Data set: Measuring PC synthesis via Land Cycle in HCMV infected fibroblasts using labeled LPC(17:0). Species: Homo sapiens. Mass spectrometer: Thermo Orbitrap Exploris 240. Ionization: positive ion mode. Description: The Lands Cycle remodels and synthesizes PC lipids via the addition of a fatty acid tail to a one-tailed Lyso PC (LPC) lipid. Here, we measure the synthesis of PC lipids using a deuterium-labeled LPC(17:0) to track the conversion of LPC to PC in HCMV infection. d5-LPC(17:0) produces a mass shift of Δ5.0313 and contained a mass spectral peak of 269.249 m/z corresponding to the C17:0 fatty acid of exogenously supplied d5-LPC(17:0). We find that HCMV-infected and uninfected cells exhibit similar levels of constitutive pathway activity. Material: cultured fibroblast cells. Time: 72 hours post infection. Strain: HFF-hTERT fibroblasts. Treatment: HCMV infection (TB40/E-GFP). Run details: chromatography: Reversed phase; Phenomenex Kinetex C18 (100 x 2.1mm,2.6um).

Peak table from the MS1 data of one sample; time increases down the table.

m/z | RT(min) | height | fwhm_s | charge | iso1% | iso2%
703.5848 | 9.29 | 2.2e5 | 6 | - | - | -
889.7332 | 9.29 | 1.6e5 | 16 | - | - | -
674.6089 | 9.29 | 1.4e5 | 22 | - | - | -
737.5242 | 9.29 | 1.4e5 | 28 | - | - | -
879.5166 | 9.29 | 1.3e5 | 24 | - | - | -
832.7026 | 9.30 | 7.9e5 | 21 | 1 | 46 | -
856.6771 | 9.30 | 4.2e5 | 4 | 1 | 54 | -
878.6611 | 9.30 | 1.3e5 | 8 | 1 | 64 | -
811.7209 | 9.30 | 1.0e5 | 16 | - | - | -
1329.1214 | 9.31 | 9.9e5 | 29 | - | - | -
653.5714 | 9.31 | 7.2e5 | 36 | 1 | 47 | -
743.5413 | 9.31 | 6.8e5 | 35 | - | - | -
760.5329 | 9.31 | 2.3e5 | 25 | - | - | -
537.4874 | 9.31 | 2.1e5 | 37 | - | - | -
871.7792 | 9.31 | 1.4e5 | 21 | - | - | -
922.7696 | 9.31 | 1.3e5 | 12 | - | - | -
837.6560 | 9.31 | 1.3e5 | 17 | 1 | 62 | -
667.5741 | 9.31 | 1.1e5 | 12 | - | - | -
692.6554 | 9.31 | 1.0e5 | 15 | - | - | -
881.7623 | 9.31 | 9.8e4 | 4 | - | - | -
679.4306 | 9.32 | 9.4e5 | 43 | - | - | -
786.6815 | 9.32 | 5.1e5 | 22 | - | - | -
676.6400 | 9.32 | 3.4e5 | 4 | 1 | 32 | -
884.7084 | 9.32 | 2.8e5 | 13 | 1 | 68 | 31
931.7776 | 9.32 | 2.7e5 | 25 | - | - | -
777.7601 | 9.32 | 2.4e5 | 4 | - | - | -
613.1823 | 9.32 | 1.3e5 | 44 | - | - | -
848.6974 | 9.32 | 1.2e5 | 12 | - | - | -
1351.1914 | 9.32 | 1.1e5 | 4 | - | - | -
1325.1840 | 9.33 | 6.3e5 | 4 | 1 | 67 | 35
780.5510 | 9.33 | 4.1e5 | 28 | - | - | -
737.7503 | 9.33 | 3.4e5 | 4 | 1 | 48 | -
854.6987 | 9.33 | 2.0e5 | 18 | - | - | -
1331.1279 | 9.33 | 1.5e5 | 25 | - | - | -
740.6171 | 9.33 | 1.4e5 | 4 | - | - | -
1303.2098 | 9.33 | 1.2e5 | 3 | - | - | -
936.7344 | 9.33 | 9.5e4 | 7 | - | - | -
820.7023 | 9.34 | 7.2e5 | 18 | 1 | 63 | -
888.7294 | 9.34 | 3.1e5 | 14 | - | - | -
782.6858 | 9.34 | 1.9e5 | 26 | - | - | -
